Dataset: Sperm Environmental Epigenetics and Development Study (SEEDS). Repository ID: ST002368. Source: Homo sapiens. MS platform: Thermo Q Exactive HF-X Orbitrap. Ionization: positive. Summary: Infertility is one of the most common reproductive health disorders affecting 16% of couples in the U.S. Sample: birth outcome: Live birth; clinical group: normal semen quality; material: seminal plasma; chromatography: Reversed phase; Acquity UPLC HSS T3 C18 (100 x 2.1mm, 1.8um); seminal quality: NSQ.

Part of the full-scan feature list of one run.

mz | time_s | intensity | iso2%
350.134 | 158 | 3.5e6 | -
304.145 | 158 | 3.2e6 | -
444.458 | 158 | 2.9e6 | -
444.709 | 158 | 2.3e6 | -
234.134 | 158 | 2.2e6 | -
216.123 | 158 | 1.0e6 | -
198.113 | 159 | 2.4e6 | -
308.638 | 159 | 2.2e6 | -
104.107 | 161 | 2.8e7 | -
116.986 | 161 | 1.2e7 | -
154.069 | 161 | 8.3e6 | -
296.124 | 161 | 8.2e6 | -
206.118 | 161 | 1.9e6 | -
372.104 | 161 | 1.1e6 | -
127.123 | 161 | 1.0e6 | -
365.659 | 162 | 5.5e6 | -
241.155 | 162 | 1.9e6 | -
129.055 | 162 | 1.1e6 | -
366.680 | 164 | 6.3e6 | -
150.969 | 165 | 1.5e7 | -
132.958 | 165 | 1.4e7 | -
184.061 | 165 | 7.9e6 | -
410.187 | 165 | 2.2e6 | -
106.050 | 165 | 2.1e6 | -
163.977 | 166 | 1.6e7 | -
137.046 | 166 | 1.1e7 | -
264.144 | 166 | 5.1e6 | -
201.123 | 166 | 4.8e6 | -
414.656 | 166 | 3.8e6 | -
359.156 | 166 | 3.3e6 | -
386.677 | 166 | 3.1e6 | -
406.674 | 166 | 3.0e6 | -
74.060 | 166 | 3.0e6 | -
790.359 | 166 | 2.8e6 | -
246.134 | 166 | 2.7e6 | -
133.061 | 166 | 1.6e6 | -
158.081 | 166 | 1.4e6 | -
164.985 | 168 | 1.3e7 | -
134.997 | 168 | 9.6e6 | -
359.918 | 168 | 4.7e6 | -
232.592 | 168 | 1.7e6 | -
178.964 | 168 | 1.4e6 | -
147.077 | 169 | 1.0e6 | -
230.139 | 171 | 6.2e6 | -
115.039 | 171 | 2.6e6 | -
284.147 | 171 | 1.1e6 | -
238.147 | 172 | 2.1e7 | -
178.086 | 172 | 1.6e7 | -
260.149 | 172 | 1.2e7 | -
144.066 | 172 | 8.1e6 | -
310.140 | 172 | 3.5e6 | -
166.048 | 172 | 1.8e6 | -
185.663 | 172 | 1.5e6 | -
443.167 | 174 | 4.4e6 | -
451.153 | 174 | 2.6e6 | -
333.933 | 174 | 2.1e6 | -
139.037 | 174 | 1.5e6 | -
129.055 | 174 | 1.5e6 | -
334.185 | 174 | 1.1e6 | -
549.604 | 175 | 3.4e6 | -
360.140 | 176 | 1.3e7 | -
148.061 | 176 | 1.7e6 | -
199.547 | 176 | 1.5e6 | -
257.113 | 178 | 2.0e7 | -
120.081 | 178 | 9.0e6 | -
128.046 | 178 | 3.2e6 | -
403.170 | 178 | 2.2e6 | -
118.123 | 179 | 1.7e7 | -
132.958 | 179 | 1.6e7 | -
84.960 | 179 | 9.9e6 | -
295.780 | 179 | 5.0e6 | -
378.175 | 179 | 4.4e6 | -
279.095 | 179 | 4.0e6 | -
435.184 | 179 | 3.2e6 | -
111.023 | 179 | 1.5e6 | -
161.981 | 179 | 1.2e6 | -
175.988 | 179 | 1.1e6 | -
163.977 | 181 | 1.9e7 | -
311.124 | 181 | 1.1e7 | -
122.974 | 181 | 2.0e6 | -
106.050 | 181 | 1.9e6 | -
83.022 | 181 | 1.9e6 | -
161.012 | 181 | 1.8e6 | -
152.969 | 181 | 1.7e6 | -
176.985 | 181 | 1.4e6 | -
188.128 | 182 | 2.0e6 | -
187.108 | 184 | 1.5e7 | -
142.086 | 184 | 2.2e6 | -
101.060 | 184 | 1.6e6 | -
308.134 | 185 | 2.0e6 | -
134.996 | 187 | 1.1e7 | -
104.963 | 187 | 5.2e6 | -
276.144 | 187 | 3.9e6 | -
472.483 | 187 | 3.5e6 | -
343.148 | 187 | 2.8e6 | -
161.019 | 187 | 1.7e6 | -
132.958 | 190 | 1.6e7 | -
362.156 | 190 | 7.3e6 | -
181.987 | 190 | 3.8e6 | -
272.135 | 190 | 2.3e6 | -
204.123 | 190 | 2.0e6 | -
127.050 | 190 | 1.7e6 | -
470.568 | 190 | 1.2e6 | -
249.076 | 191 | 2.0e7 | -
173.078 | 191 | 6.8e6 | -
174.149 | 191 | 5.3e6 | -
294.144 | 191 | 2.9e6 | -
191.073 | 191 | 2.5e6 | -
129.055 | 191 | 1.4e6 | -
115.075 | 191 | 1.1e6 | -
130.963 | 191 | 1.0e6 | -
211.144 | 193 | 2.0e6 | -
104.107 | 194 | 2.5e7 | -
400.170 | 194 | 1.5e7 | -
180.102 | 194 | 1.1e6 | -
583.284 | 196 | 8.8e6 | -
438.466 | 196 | 5.1e6 | -
512.241 | 196 | 3.1e6 | -
164.985 | 197 | 2.0e7 | -
116.986 | 197 | 2.0e7 | -
149.012 | 197 | 9.1e6 | -
159.013 | 197 | 4.9e6 | -
140.068 | 197 | 3.8e6 | -
149.003 | 197 | 1.5e6 | -
310.176 | 197 | 1.4e6 | -
187.008 | 197 | 1.4e6 | -
262.165 | 200 | 1.5e7 | -
331.165 | 201 | 2.5e7 | -
135.080 | 201 | 1.4e7 | -
121.065 | 201 | 1.4e7 | -
132.052 | 201 | 9.7e6 | -
121.082 | 201 | 5.7e6 | -
385.084 | 201 | 3.4e6 | -
117.057 | 201 | 1.9e6 | -
166.092 | 202 | 1.7e7 | 20
93.070 | 202 | 1.5e7 | -
109.065 | 202 | 1.5e7 | -
77.039 | 202 | 1.4e7 | -
121.078 | 202 | 1.4e7 | -
79.054 | 202 | 1.4e7 | -
94.041 | 202 | 1.4e7 | -
210.050 | 202 | 1.3e7 | -
119.073 | 202 | 1.3e7 | -
166.074 | 202 | 1.3e7 | -
166.069 | 202 | 1.1e7 | -
105.070 | 202 | 1.0e7 | -
102.046 | 202 | 9.8e6 | -
166.046 | 202 | 9.4e6 | -
118.065 | 202 | 8.5e6 | -
166.104 | 202 | 7.6e6 | -
269.111 | 202 | 7.3e6 | -
108.052 | 202 | 6.2e6 | -
369.112 | 202 | 5.3e6 | -
148.076 | 202 | 4.3e6 | -
104.062 | 202 | 3.9e6 | -
250.038 | 202 | 3.3e6 | -
163.075 | 202 | 3.2e6 | -
266.011 | 202 | 2.7e6 | -
78.046 | 202 | 2.2e6 | -
594.127 | 202 | 1.4e6 | -
353.147 | 202 | 1.4e6 | -
81.033 | 202 | 1.1e6 | -
106.065 | 202 | 1.0e6 | -
95.049 | 203 | 2.2e7 | -
400.170 | 203 | 1.4e7 | -
167.056 | 203 | 8.2e6 | -
139.037 | 205 | 2.7e6 | -
132.102 | 206 | 1.6e7 | -
344.656 | 206 | 2.2e6 | -
104.107 | 207 | 2.4e7 | -
134.996 | 207 | 1.3e7 | -
150.969 | 207 | 1.2e7 | -
120.981 | 207 | 6.2e6 | -
140.068 | 207 | 3.8e6 | -
204.123 | 207 | 2.3e6 | -
161.012 | 207 | 1.8e6 | -
459.196 | 207 | 1.7e6 | -
143.034 | 207 | 1.5e6 | -
148.976 | 207 | 1.2e6 | -
118.943 | 207 | 1.1e6 | -
175.988 | 207 | 1.1e6 | -
215.016 | 207 | 1.1e6 | -
246.145 | 209 | 1.8e7 | -
182.081 | 209 | 1.8e6 | -
212.092 | 209 | 1.4e6 | -
141.102 | 209 | 1.2e6 | -
408.690 | 210 | 1.4e7 | -
178.964 | 210 | 1.1e6 | -
116.986 | 212 | 2.2e7 | -
163.977 | 212 | 2.0e7 | -
102.970 | 212 | 9.2e6 | -
113.035 | 212 | 4.0e6 | -
149.003 | 212 | 1.6e6 | -
138.091 | 212 | 1.5e6 | -
115.039 | 212 | 1.5e6 | -
202.655 | 212 | 1.3e6 | -
122.058 | 213 | 1.7e7 | -
564.912 | 213 | 5.1e6 | -
423.936 | 213 | 3.4e6 | -
565.581 | 213 | 2.5e6 | -
310.128 | 215 | 2.9e6 | -
215.139 | 215 | 2.2e6 | -
187.108 | 215 | 1.2e6 | -
292.118 | 215 | 1.1e6 | -
504.246 | 216 | 2.1e7 | -
862.932 | 216 | 1.6e7 | -
328.139 | 216 | 7.1e6 | -
187.144 | 216 | 6.2e6 | -
582.951 | 216 | 5.7e6 | -
441.456 | 216 | 5.5e6 | -
445.449 | 216 | 5.1e6 | -
441.707 | 216 | 4.6e6 | -
445.700 | 216 | 2.8e6 | -
593.596 | 216 | 2.0e6 | -
445.197 | 216 | 1.9e6 | -
472.733 | 216 | 1.8e6 | -
472.483 | 216 | 1.7e6 | -
459.196 | 216 | 1.6e6 | -
755.867 | 216 | 1.1e6 | -
590.613 | 216 | 1.1e6 | -
377.180 | 218 | 1.2e7 | -
502.571 | 218 | 1.2e7 | -
149.012 | 218 | 1.1e7 | -
377.430 | 218 | 8.7e6 | -
173.080 | 218 | 3.0e6 | -
431.194 | 218 | 1.6e6 | -
377.932 | 218 | 1.2e6 | -
85.028 | 219 | 1.2e7 | -
181.064 | 219 | 3.9e6 | -
120.066 | 219 | 1.8e6 | -
247.129 | 221 | 7.8e6 | -
181.987 | 221 | 3.4e6 | -
202.144 | 221 | 2.3e6 | -
191.972 | 221 | 1.5e6 | -
100.076 | 222 | 1.8e7 | -
132.958 | 222 | 1.6e7 | -
122.058 | 222 | 1.0e7 | -
84.960 | 222 | 1.0e7 | -
104.963 | 222 | 4.7e6 | -
139.073 | 222 | 3.9e6 | -
569.584 | 222 | 3.8e6 | -
427.440 | 222 | 2.5e6 | -
161.012 | 222 | 1.9e6 | -
482.967 | 224 | 9.6e6 | -
504.249 | 224 | 9.5e6 | -
155.032 | 224 | 6.5e6 | -
127.050 | 224 | 1.6e6 | -
254.136 | 225 | 1.7e7 | -
144.102 | 225 | 1.4e7 | -
461.228 | 225 | 1.0e7 | -
231.933 | 225 | 6.3e6 | -
394.188 | 225 | 5.9e6 | -
169.097 | 225 | 5.6e6 | -
432.215 | 225 | 3.5e6 | -
195.063 | 225 | 2.4e6 | -
115.039 | 225 | 1.1e6 | -
438.698 | 225 | 1.0e6 | -
492.233 | 226 | 2.6e7 | -
492.483 | 226 | 2.1e7 | -
492.984 | 226 | 6.0e6 | -
655.975 | 226 | 5.2e6 | -
393.987 | 226 | 5.0e6 | -
408.690 | 226 | 1.2e6 | -
136.076 | 228 | 1.7e7 | -
123.044 | 228 | 1.0e7 | -
165.055 | 228 | 7.4e6 | -
91.054 | 228 | 5.0e6 | -
333.106 | 228 | 4.4e6 | -
95.049 | 228 | 3.2e6 | -
191.073 | 229 | 1.5e7 | -
205.089 | 229 | 3.8e6 | -
251.073 | 229 | 2.2e6 | -
263.092 | 229 | 1.7e6 | -
111.011 | 229 | 1.1e6 | -
159.047 | 229 | 1.1e6 | -
149.027 | 229 | 1.1e6 | -
250.080 | 230 | 4.7e6 | -
486.472 | 230 | 3.6e6 | -
463.747 | 230 | 3.6e6 | -
463.998 | 230 | 3.3e6 | -
486.722 | 230 | 3.1e6 | -
250.076 | 230 | 2.9e6 | -
470.725 | 232 | 1.3e7 | -
470.475 | 232 | 1.2e7 | -
471.566 | 232 | 6.7e6 | -
626.964 | 232 | 3.2e6 | -
471.901 | 232 | 2.6e6 | -
376.581 | 232 | 1.9e6 | -
430.685 | 232 | 1.5e6 | -
706.345 | 232 | 1.4e6 | -
555.587 | 232 | 1.2e6 | -
125.071 | 233 | 1.4e6 | -
298.128 | 235 | 3.5e6 | -
280.118 | 235 | 1.8e6 | -
129.102 | 235 | 1.5e6 | -
115.039 | 235 | 1.5e6 | -
141.052 | 235 | 1.3e6 | -
155.032 | 235 | 1.1e6 | -
278.160 | 235 | 1.1e6 | -
201.123 | 236 | 2.4e7 | -
132.102 | 236 | 1.9e7 | -
532.926 | 236 | 1.1e7 | -
86.096 | 236 | 8.1e6 | -
113.107 | 236 | 3.7e6 | -
798.885 | 236 | 2.6e6 | -
400.196 | 236 | 2.1e6 | -
124.039 | 236 | 2.0e6 | -
156.102 | 236 | 1.5e6 | -
194.118 | 236 | 1.4e6 | -
358.165 | 238 | 8.4e6 | -
318.702 | 238 | 8.0e6 | -
358.834 | 238 | 1.0e6 | -
149.012 | 239 | 1.7e7 | -
134.996 | 239 | 1.4e7 | -
268.118 | 239 | 1.0e6 | -
164.985 | 240 | 2.7e7 | -
118.123 | 240 | 1.8e7 | -
132.958 | 240 | 1.5e7 | -
102.970 | 240 | 7.3e6 | -
159.013 | 240 | 5.1e6 | -
140.068 | 240 | 4.6e6 | -
120.981 | 240 | 4.4e6 | -
162.991 | 240 | 2.6e6 | -
203.223 | 240 | 2.4e6 | -
83.022 | 240 | 2.2e6 | -
176.985 | 240 | 1.3e6 | -
171.063 | 240 | 1.2e6 | -
124.037 | 240 | 1.1e6 | -
154.084 | 242 | 1.2e6 | -
577.035 | 245 | 2.8e7 | -
741.863 | 245 | 1.1e7 | -
439.237 | 245 | 4.9e6 | -
423.534 | 245 | 3.1e6 | -
380.922 | 245 | 2.6e6 | -
201.123 | 245 | 2.4e6 | -
507.560 | 245 | 1.8e6 | -
213.098 | 245 | 1.8e6 | -
166.086 | 247 | 8.3e6 | -
438.986 | 247 | 4.7e6 | -
634.797 | 247 | 4.4e6 | -
144.102 | 247 | 3.1e6 | -
187.144 | 247 | 1.5e6 | -
752.854 | 247 | 1.2e6 | -
136.076 | 248 | 1.1e7 | -
120.981 | 248 | 3.5e6 | -
235.080 | 248 | 3.3e6 | -
301.116 | 250 | 2.0e7 | -
309.676 | 251 | 2.7e7 | -
116.071 | 251 | 1.0e7 | -
627.316 | 251 | 9.5e6 | -
627.517 | 251 | 8.1e6 | -
627.116 | 251 | 5.6e6 | -
627.717 | 251 | 5.0e6 | -
91.054 | 251 | 4.5e6 | -
783.894 | 251 | 3.3e6 | -
627.918 | 251 | 2.2e6 | -
621.914 | 251 | 2.1e6 | -
783.643 | 251 | 1.6e6 | -
448.371 | 251 | 1.5e6 | -
119.049 | 251 | 1.4e6 | -
262.107 | 251 | 1.3e6 | -
280.131 | 251 | 1.2e6 | -
290.166 | 251 | 1.2e6 | -
147.044 | 251 | 1.1e6 | -
121.065 | 251 | 1.0e6 | -
269.222 | 252 | 2.7e7 | -
318.702 | 252 | 1.9e7 | -
407.956 | 252 | 1.6e7 | -
408.207 | 252 | 1.5e7 | -
537.438 | 252 | 6.4e6 | -
522.932 | 252 | 3.7e6 | -
522.764 | 252 | 2.7e6 | -
622.115 | 252 | 2.5e6 | -
448.514 | 252 | 1.4e6 | -
518.430 | 252 | 1.3e6 | -
378.703 | 252 | 1.2e6 | -
448.228 | 252 | 1.2e6 | -
622.315 | 252 | 1.1e6 | -
141.052 | 254 | 2.6e7 | -
150.969 | 254 | 9.1e6 | -
101.060 | 254 | 2.3e6 | -
102.970 | 255 | 5.6e6 | -
227.126 | 255 | 1.9e6 | -
547.276 | 255 | 1.9e6 | -
149.012 | 257 | 1.8e7 | -
157.084 | 257 | 4.2e6 | -
357.693 | 257 | 2.5e6 | -
694.325 | 258 | 7.7e6 | -
255.637 | 258 | 2.3e6 | -
642.297 | 258 | 1.0e6 | -
342.861 | 260 | 5.3e6 | -
194.118 | 260 | 5.3e6 | -
217.105 | 260 | 4.7e6 | -
609.808 | 260 | 2.6e6 | -
513.788 | 261 | 1.1e6 | -
516.782 | 263 | 1.3e7 | -
84.381 | 263 | 1.0e7 | -
391.547 | 263 | 7.8e6 | -
84.382 | 263 | 6.3e6 | -
355.166 | 263 | 5.9e6 | -
